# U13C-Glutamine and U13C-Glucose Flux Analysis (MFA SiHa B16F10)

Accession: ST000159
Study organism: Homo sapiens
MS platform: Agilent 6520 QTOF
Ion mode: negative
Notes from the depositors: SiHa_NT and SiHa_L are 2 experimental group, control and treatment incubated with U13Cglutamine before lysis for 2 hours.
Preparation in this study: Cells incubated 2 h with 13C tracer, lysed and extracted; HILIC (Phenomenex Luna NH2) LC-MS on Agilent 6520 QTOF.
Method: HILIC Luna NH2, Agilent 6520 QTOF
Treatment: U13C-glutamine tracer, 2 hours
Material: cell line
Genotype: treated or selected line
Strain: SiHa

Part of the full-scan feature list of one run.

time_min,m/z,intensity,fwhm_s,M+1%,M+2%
2.34,363.022,1.9e3,21,-,-
2.34,150.934,1.8e3,26,-,-
2.36,361.190,1.3e3,7,-,-
2.36,313.085,1.1e3,7,-,-
2.36,430.062,1.0e3,23,-,-
2.36,233.047,1.0e3,10,-,-
2.38,352.083,1.8e3,13,-,-
2.38,329.287,1.3e3,12,-,-
2.38,345.281,1.2e3,16,-,-
2.41,389.308,2.8e3,23,29,-
2.41,256.094,1.6e3,16,-,-
2.43,317.118,1.5e3,17,-,-
2.43,275.107,1.1e3,4,-,-
2.44,203.053,2.1e3,25,-,-
2.44,281.248,2.1e3,17,-,-
2.44,318.102,2.0e3,6,-,-
2.44,405.301,1.9e3,19,-,-
2.44,701.589,1.6e3,16,62,-
2.44,243.081,1.2e3,14,-,-
2.44,284.045,1.1e3,7,-,-
2.44,302.100,1.1e3,16,-,-
2.46,328.118,2.4e3,20,-,-
2.46,405.305,1.9e3,11,-,-
2.46,641.571,1.4e3,11,65,-
2.46,438.174,1.3e3,13,-,-
2.46,656.550,1.3e3,21,60,53
2.46,793.307,1.2e3,15,68,-
2.46,401.324,1.0e3,19,-,-
2.48,479.173,1.5e3,16,40,-
2.48,653.533,1.3e3,18,58,-
2.49,239.064,3.0e3,13,-,-
2.49,165.040,2.4e3,12,-,-
2.49,341.123,1.2e3,49,-,-
2.51,233.154,2.7e3,12,-,-
2.51,313.078,2.2e3,15,33,-
2.51,212.079,1.6e3,14,-,-
2.51,317.122,1.5e3,11,-,-
2.51,477.354,1.1e3,11,-,-
2.53,239.060,2.7e3,16,-,-
2.53,93.035,2.4e3,18,-,-
2.53,465.155,2.2e3,7,-,-
2.53,183.079,1.2e3,11,-,-
2.53,551.344,1.2e3,19,-,-
2.53,143.107,1.1e3,76,-,-
2.53,443.130,1.1e3,13,-,-
2.53,153.014,1.0e3,19,-,-
2.54,441.133,2.1e3,25,-,-
2.54,272.103,2.0e3,14,-,-
2.54,249.080,1.0e3,4,-,-
2.54,163.061,1.0e3,30,-,-
2.54,727.993,1.0e3,31,-,-
2.56,235.181,2.1e3,12,-,-
2.56,628.357,1.2e3,12,-,-
2.56,519.314,1.1e3,15,-,-
2.56,121.040,1.0e3,13,-,-
2.56,435.245,9.9e2,6,-,-
2.58,552.337,1.9e3,15,39,-
2.58,227.203,1.2e3,12,-,-
2.58,317.116,1.2e3,5,-,-
2.58,602.347,1.2e3,15,-,-
2.61,409.237,2.0e3,19,27,-
2.61,540.338,1.8e3,15,-,-
2.61,492.342,1.7e3,11,36,-
2.61,494.353,1.4e3,14,-,-
2.61,506.327,1.1e3,14,-,-
2.63,265.157,2.4e3,9,-,-
2.63,508.340,1.9e3,15,-,-
2.63,564.349,1.5e3,15,-,-
2.63,944.940,1.0e3,19,-,-
2.64,594.377,2.6e3,16,37,-
2.64,581.364,2.4e3,14,-,-
2.64,480.311,2.0e3,16,-,-
2.64,193.053,1.9e3,7,-,-
2.64,437.264,1.8e3,16,-,-
2.64,538.348,1.2e3,12,-,-
2.64,134.047,1.2e3,17,-,-
2.64,968.002,9.9e2,51,-,-
2.66,994.937,1.5e3,17,-,-
2.66,557.324,1.4e3,13,-,-
2.66,359.119,1.3e3,9,-,-
2.66,165.075,1.2e3,19,-,-
2.66,592.359,1.0e3,13,-,-
2.66,596.387,9.9e2,15,-,-
2.68,437.270,1.3e3,13,-,-
2.74,374.140,1.6e3,13,-,-
2.74,239.072,1.3e3,7,-,-
2.76,363.019,2.6e3,53,-,-
2.76,336.898,1.3e3,47,-,-
2.78,471.081,2.2e3,70,-,-
2.78,362.014,1.8e3,13,-,-
2.78,554.158,1.5e3,19,-,-
2.78,156.945,1.0e3,27,-,-
2.79,413.129,1.5e3,23,-,-
2.79,277.076,1.3e3,12,-,-
2.79,319.005,1.2e3,23,-,-
2.81,472.094,1.3e3,21,-,-
2.81,286.048,1.2e3,19,-,-
2.83,187.043,1.3e3,11,-,-
2.84,258.920,1.0e3,30,-,-
2.84,286.101,1.0e3,14,-,-
